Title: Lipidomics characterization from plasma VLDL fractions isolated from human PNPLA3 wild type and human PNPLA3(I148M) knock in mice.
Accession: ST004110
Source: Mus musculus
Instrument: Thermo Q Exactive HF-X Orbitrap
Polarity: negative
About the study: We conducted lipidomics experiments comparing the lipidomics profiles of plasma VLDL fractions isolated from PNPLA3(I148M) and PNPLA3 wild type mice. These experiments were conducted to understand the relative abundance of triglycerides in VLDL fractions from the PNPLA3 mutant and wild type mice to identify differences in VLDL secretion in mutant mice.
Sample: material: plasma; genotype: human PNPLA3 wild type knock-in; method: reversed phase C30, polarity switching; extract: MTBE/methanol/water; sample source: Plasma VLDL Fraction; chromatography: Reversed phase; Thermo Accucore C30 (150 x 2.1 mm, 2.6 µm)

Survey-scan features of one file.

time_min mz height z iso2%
12.53 249.0425 7.7e5 - -
12.64 826.5623 7.8e5 1 17
12.67 248.9672 2.3e6 - -
12.70 248.8966 4.4e5 - -
12.72 356.9012 4.4e5 - -
12.81 249.0492 6.4e5 - -
12.84 249.0026 3.2e5 - -
12.88 802.5621 1.3e6 1 12
12.88 249.0064 3.7e5 - -
12.97 249.0459 9.1e5 - -
13.00 248.9040 8.2e5 - -
13.10 249.0420 7.3e5 - -
13.17 586.9033 2.3e5 - -
13.19 346.8721 1.2e6 - -
13.19 348.8698 9.6e5 - -
13.19 560.8761 3.4e5 - -
13.20 249.0485 7.0e5 - -
13.20 372.1139 2.3e5 - -
13.23 371.1188 4.1e5 - -
13.23 470.9391 2.8e5 - -
13.25 797.6059 2.5e7 1 12
13.25 866.5967 5.0e5 1 -
13.25 933.5816 3.1e5 1 22
13.25 518.9157 3.0e5 - -
13.25 620.8647 2.7e5 - -
13.25 468.9421 2.7e5 - -
13.25 516.9187 2.6e5 - -
13.25 343.1239 2.2e5 - -
13.25 552.8771 2.2e5 - -
13.26 796.5998 1.6e6 - -
13.26 426.9681 8.2e5 - -
13.26 249.0039 3.3e5 - -
13.26 504.9005 3.1e5 - -
13.26 502.9033 2.9e5 - -
13.28 622.8620 2.3e5 - -
13.28 606.8492 2.2e5 - -
13.29 865.5933 1.1e6 - -
13.29 570.8907 2.9e5 - -
13.29 572.8879 2.8e5 - -
13.29 584.9063 2.6e5 - -
13.30 248.9045 6.5e5 - -
13.30 330.1120 2.4e5 1 -
13.35 618.8676 2.5e5 - -
13.36 346.8721 8.1e5 - -
13.38 383.0800 4.0e5 - -
13.39 248.9930 4.7e5 - -
13.39 248.9405 3.4e5 - -
13.45 249.0061 3.3e5 - -
13.50 248.9664 2.3e6 - -
13.50 348.8699 5.3e5 - -
13.53 346.8721 7.2e5 - -
13.53 248.9973 3.1e5 - -
13.56 709.5533 1.6e6 1 9
13.68 248.8977 6.4e5 - -
13.76 248.9536 3.9e5 - -
13.78 248.9046 6.5e5 - -
13.78 248.9408 3.6e5 - -
13.78 249.0019 3.4e5 - -
13.78 248.9494 2.6e5 - -
13.81 212.9106 4.2e5 - -
13.90 663.5694 2.8e5 1 -
13.94 348.8699 6.3e5 - -
14.03 249.0414 6.0e5 - -
14.03 249.0058 3.8e5 - -
14.06 249.0484 8.0e5 - -
14.06 248.9049 6.3e5 - -
14.15 248.8981 7.6e5 - -
14.21 248.9494 2.5e5 - -
14.22 248.9018 9.2e5 - -
14.22 804.5776 4.9e5 1 -
14.27 249.0448 8.9e5 - -
14.31 248.9852 1.0e6 - -
14.31 249.0414 6.3e5 - -
14.31 348.8699 6.0e5 - -
14.43 854.5938 4.7e5 1 19
14.44 248.9404 3.7e5 - -
14.51 1017.8380 2.5e5 1 -
14.53 356.9013 2.6e5 - -
14.54 249.0061 3.9e5 - -
14.56 1027.8678 2.5e6 1 31
14.56 248.9852 9.1e5 - -
14.56 1095.8547 4.3e5 1 32
14.60 1007.8984 3.6e5 1 26
14.63 248.9930 4.3e5 - -
14.66 346.8721 6.2e5 - -
14.68 348.8698 5.3e5 - -
14.68 830.5935 5.1e5 1 19
14.71 249.0020 3.2e5 - -
14.73 249.0413 6.8e5 - -
14.75 248.9406 3.7e5 - -
14.79 249.0454 8.7e5 - -
14.79 248.9051 5.7e5 - -
14.90 249.0078 4.1e5 - -
14.90 296.9819 2.4e5 - -
15.01 249.0417 5.7e5 - -
15.03 346.8722 6.5e5 - -
15.03 348.8697 4.3e5 - -
15.04 248.9535 4.1e5 - -
15.10 249.0493 6.0e5 - -
15.12 248.9493 2.8e5 - -
15.19 212.9105 4.0e5 - -
15.20 346.8721 5.6e5 - -
15.20 348.8698 4.4e5 - -
15.20 356.9011 2.4e5 - -
15.29 248.9852 9.2e5 - -
15.29 249.0463 9.2e5 - -
15.29 248.9056 4.4e5 - -
15.41 248.9671 2.4e6 - -
15.48 346.8720 6.4e5 - -
15.48 249.0060 3.5e5 - -
15.65 346.8721 7.6e5 - -
15.65 348.8699 5.6e5 - -
15.68 248.9663 2.1e6 - -
15.68 248.8981 7.6e5 - -
15.73 248.9494 2.3e5 - -
15.82 346.8722 7.3e5 - -
15.82 348.8699 5.4e5 - -
15.82 248.9930 5.0e5 - -
15.85 212.9106 1.4e6 - -
15.85 228.9054 5.8e5 - -
16.13 249.0448 8.1e5 - -
16.13 248.8977 6.7e5 - -
16.13 248.9063 2.6e5 - -
16.18 249.0489 6.5e5 - -
16.22 248.9852 1.0e6 - -
16.27 346.8723 7.2e5 - -
16.27 348.8699 4.2e5 - -
16.29 249.0453 8.8e5 - -
16.40 212.9106 3.9e5 - -
16.50 248.9407 4.3e5 - -
16.50 249.0020 4.1e5 - -
16.52 249.0417 6.2e5 - -
16.58 248.9667 2.1e6 - -
16.66 248.9672 2.3e6 - -
16.80 248.8977 6.9e5 - -
16.88 248.9852 9.3e5 - -
16.90 248.9930 4.4e5 - -
16.91 248.9017 9.4e5 - -
16.96 248.9664 2.4e6 - -
17.00 249.0458 8.9e5 - -
17.02 378.9186 2.2e5 - -
17.05 346.8723 1.1e6 - -
17.05 348.8700 8.2e5 - -
17.05 356.9011 2.8e5 - -
17.05 560.8762 2.7e5 - -
17.05 233.9308 2.5e5 - -
17.10 248.9001 8.7e5 - -
17.10 242.9436 5.8e5 - -
17.12 248.9536 4.0e5 - -
17.12 310.9311 2.8e5 - -
17.13 781.6092 3.5e5 1 -
17.16 713.6218 5.9e5 1 19
17.16 212.9107 4.3e5 - -
17.16 228.9054 2.6e5 - -
17.21 346.8722 4.0e5 - -
17.21 248.9493 3.4e5 - -
17.28 248.9044 7.5e5 - -
17.28 212.9106 4.7e5 - -
17.28 228.9055 2.4e5 - -
17.35 249.0425 7.5e5 - -
17.37 248.8975 5.7e5 - -
17.43 346.8720 5.5e5 - -
17.46 248.9384 2.3e5 - -
17.50 248.9579 7.2e5 - -
17.52 346.8722 5.4e5 - -
17.52 348.8697 4.0e5 - -
17.55 248.8979 7.2e5 - -
17.55 248.9450 3.4e5 - -
17.62 248.9852 8.8e5 - -
17.62 249.0495 5.3e5 - -
17.69 248.9044 6.6e5 - -
17.80 249.0460 9.2e5 - -
17.96 248.9008 9.0e5 - -
17.98 248.9580 5.9e5 - -
17.98 1011.8727 5.1e5 1 26
18.08 248.9493 2.3e5 - -
18.12 249.0492 6.3e5 - -
18.15 346.8723 3.7e5 - -
18.15 348.8696 3.2e5 - -
18.18 248.9446 2.9e5 - -
18.27 248.8968 5.8e5 - -
18.27 249.0061 3.7e5 - -
18.29 249.0423 7.1e5 - -
18.32 248.9039 6.9e5 - -
18.34 248.9493 2.5e5 - -
18.37 249.0420 6.8e5 - -
18.46 346.8721 5.2e5 - -
18.46 348.8698 3.7e5 - -
18.48 248.9015 8.8e5 - -
18.48 226.9656 3.0e5 - -
18.51 1011.8731 8.8e5 1 25
18.70 248.9579 6.0e5 - -
18.77 248.9043 7.4e5 - -
18.92 249.0414 5.4e5 - -
18.93 249.0020 3.1e5 - -
18.97 249.0487 6.7e5 - -
18.99 346.8722 3.3e5 - -
19.05 248.9852 1.0e6 - -
19.06 248.9008 9.0e5 - -
19.08 346.8722 4.1e5 - -
19.08 257.9394 3.1e5 - -
19.08 348.8700 2.6e5 - -
19.12 248.9493 2.2e5 - -
19.16 248.9442 3.2e5 - -
19.19 248.9580 5.5e5 - -
19.35 249.0444 8.0e5 - -
19.40 248.9045 6.8e5 - -
19.46 248.9852 1.1e6 - -
19.47 249.0083 2.4e5 - -
19.59 248.9403 3.2e5 - -
19.59 248.9972 3.1e5 - -
19.60 249.0063 3.2e5 - -
19.62 248.8971 5.8e5 - -
19.63 212.9105 2.2e5 - -
19.65 249.0461 8.4e5 - -
19.71 248.9047 5.6e5 - -
19.79 248.9445 3.4e5 - -
19.87 248.9930 4.2e5 - -
19.93 248.9403 3.5e5 - -
19.93 248.9493 2.5e5 - -
20.00 248.9004 9.0e5 - -
20.04 346.8722 2.3e5 - -
20.06 248.9447 3.1e5 - -
20.09 248.8974 5.9e5 - -
20.25 346.8721 3.2e5 - -
20.25 249.0016 3.1e5 - -
20.31 249.0445 8.1e5 - -
20.31 248.9044 6.9e5 - -
20.32 248.9408 3.5e5 - -
20.41 248.9493 2.2e5 - -
20.50 248.9384 2.8e5 - -
20.57 249.0067 2.9e5 - -
20.58 248.9044 6.5e5 - -
20.61 212.9106 9.2e5 - -
20.70 249.0473 8.2e5 - -
20.70 280.9829 4.3e5 - -
20.70 248.8966 4.0e5 - -
20.71 249.0026 3.1e5 - -
20.73 248.9404 3.1e5 - -
20.77 249.0494 6.1e5 - -
20.79 249.0056 4.1e5 - -
20.80 248.9929 4.8e5 - -
20.80 248.9375 2.6e5 - -
20.83 248.9003 9.0e5 - -
20.83 248.9449 2.9e5 - -
20.84 516.9189 2.8e5 - -
20.89 249.0421 7.2e5 - -
21.01 248.9040 7.4e5 - -
21.05 248.9427 3.6e5 - -
21.18 468.9419 2.9e5 - -
21.21 518.9160 3.2e5 - -
21.21 253.1448 3.1e5 - -
21.23 583.5302 5.1e5 - -
21.24 222.9692 3.2e5 - -
21.25 520.9109 1.8e6 1 -
21.25 248.9971 2.9e5 - -
21.27 248.9851 1.3e6 - -
21.27 504.9005 3.4e5 - -
21.27 353.9549 2.5e5 - -
21.28 249.9637 7.7e5 1 -
21.28 770.9616 3.1e5 - -
21.28 331.9729 3.0e5 - -
21.28 538.8613 2.2e5 - -
21.30 280.9399 2.2e6 1 -
21.30 249.0459 1.0e6 - -
21.30 688.9582 2.8e5 - -
21.30 470.9392 2.4e5 - -
21.31 249.0419 7.4e5 - -
21.31 248.9929 6.1e5 - -
21.31 502.9035 2.8e5 - -
21.31 506.8972 2.2e5 - -
21.39 348.8699 2.5e5 - -
21.40 346.8722 2.6e5 - -
21.42 248.9012 8.2e5 - -
21.43 226.9784 8.6e5 1 -
21.43 249.0064 3.6e5 - -
21.65 520.9109 1.4e6 1 6
21.65 248.9972 2.8e5 - -
21.67 248.8974 7.3e5 - -
21.67 248.9494 3.3e5 - -
21.67 552.8772 2.6e5 - -
21.71 248.9446 2.8e5 - -
21.74 248.9400 3.4e5 - -
21.80 346.8723 2.4e5 - -
21.81 249.0441 8.4e5 - -
21.84 248.9055 4.6e5 - -
21.98 248.8992 8.5e5 - -
21.99 249.0044 3.3e5 - -
22.00 249.0484 7.3e5 - -
22.08 248.9930 4.5e5 - -
22.15 248.9059 4.1e5 - -
22.23 248.8969 6.4e5 - -
22.24 248.9027 9.3e5 - -
22.24 249.0055 3.1e5 - -
22.27 262.0751 2.3e5 - -
22.29 294.9823 2.9e5 - -
22.30 249.0018 3.0e5 - -
22.39 427.9716 4.0e5 - -
22.39 249.0056 3.1e5 - -
22.41 667.6245 2.7e5 - -
22.41 543.0273 2.5e5 - -
22.42 248.9450 2.7e5 - -
22.48 248.9403 3.9e5 - -
22.55 248.9493 2.7e5 - -
22.57 249.0021 3.3e5 - -
22.62 248.8976 8.3e5 - -
22.66 249.0452 8.9e5 - -
22.66 248.9050 6.4e5 - -
22.73 426.9682 4.1e6 - -
22.73 248.9448 3.2e5 - -
22.75 555.4985 6.9e5 1 -
22.75 639.5930 3.2e5 - -
22.75 485.4204 2.6e5 - -
22.75 584.5330 2.5e5 - -
22.76 527.4671 9.0e5 - -
22.76 293.1762 5.8e5 - -
22.78 250.9645 2.6e5 - -
22.78 735.5823 2.4e5 1 67
22.78 385.9392 2.2e5 - -
22.79 248.9673 5.0e6 - -
22.79 243.1100 4.1e6 1 -
22.79 279.0868 2.6e6 1 39
22.79 746.6151 1.3e6 1 -
22.79 275.1000 1.1e6 - -
22.79 249.0413 6.9e5 - -
22.79 725.6430 5.8e5 1 17
22.79 343.1239 3.7e5 - -
22.79 453.4319 3.5e5 - -
22.79 372.1137 3.1e5 - -
22.79 1028.8704 2.4e5 - -
22.79 523.5102 2.3e5 - -
22.80 357.1034 2.5e7 1 2
22.80 315.0926 5.9e6 1 3
22.80 286.0660 2.7e6 1 -
22.80 229.0942 2.0e6 1 -
22.80 312.0429 2.0e6 - -
22.80 316.9481 1.9e6 - -
22.80 729.6168 1.9e6 1 14
22.80 343.0874 1.6e6 1 -
22.80 306.1060 9.0e5 - -
22.80 371.1189 7.6e5 1 -
22.80 247.1052 7.2e5 - -
22.80 263.9854 6.9e5 - -
22.80 331.9729 6.6e5 - -
22.80 306.9193 5.3e5 - -
22.80 374.9071 4.5e5 - -
22.80 467.4476 3.8e5 2 -
22.80 244.0554 3.6e5 - -
22.80 299.0977 3.5e5 - -
22.80 238.9317 3.5e5 - -
22.80 439.4161 3.3e5 1 -
22.80 495.4792 3.2e5 - -
22.80 346.9975 3.1e5 - -
22.80 333.9386 3.0e5 - -
22.80 701.5852 3.0e5 - -
22.80 425.4006 2.9e5 - -
22.80 355.0874 2.9e5 - -
22.80 300.0817 2.8e5 - -
22.80 509.4944 2.7e5 - -
22.80 510.8824 2.5e5 - -
22.80 414.1248 2.5e5 - -
22.80 709.6474 2.4e5 1 -
22.80 264.9345 2.2e5 - -
22.82 248.9622 1.6e7 1 -
22.82 384.9358 2.9e6 - -
22.82 265.0713 1.2e6 1 38
22.82 383.0801 1.1e6 1 -
22.82 452.9233 9.7e5 - -
22.82 353.9548 5.1e5 - -
22.82 330.1123 4.3e5 1 -
22.82 588.8984 3.7e5 - -
22.82 442.8946 3.5e5 - -
22.82 399.9603 3.3e5 - -
22.82 481.4634 3.3e5 - -
22.82 310.9313 2.8e5 - -
22.82 369.1032 2.6e5 - -
22.82 535.9352 2.3e5 - -
22.82 378.9186 2.3e5 - -
22.82 321.9441 2.2e5 - -
22.83 745.6118 2.2e6 - -
22.83 289.1157 2.0e6 - -
22.83 251.0915 5.1e5 - -
22.83 357.0649 4.4e5 - -
22.83 1027.8671 3.4e5 - -
22.83 272.0506 3.1e5 - -
22.83 212.9876 2.6e5 - -
22.85 280.9399 2.0e6 - -
22.85 248.9972 2.8e5 - -
22.86 248.9929 5.5e5 - -
22.88 499.4360 6.7e5 - -
22.88 528.4701 4.0e5 - -
22.88 611.5616 3.9e5 - -
22.89 248.8969 7.0e5 - -
22.89 248.9403 3.5e5 - -
22.91 426.9682 4.2e6 1 5
22.92 543.0271 2.7e5 - -
22.98 262.0751 2.5e5 - -
23.10 248.9425 3.1e5 - -
23.10 249.0018 3.0e5 - -
23.18 249.0445 9.6e5 - -
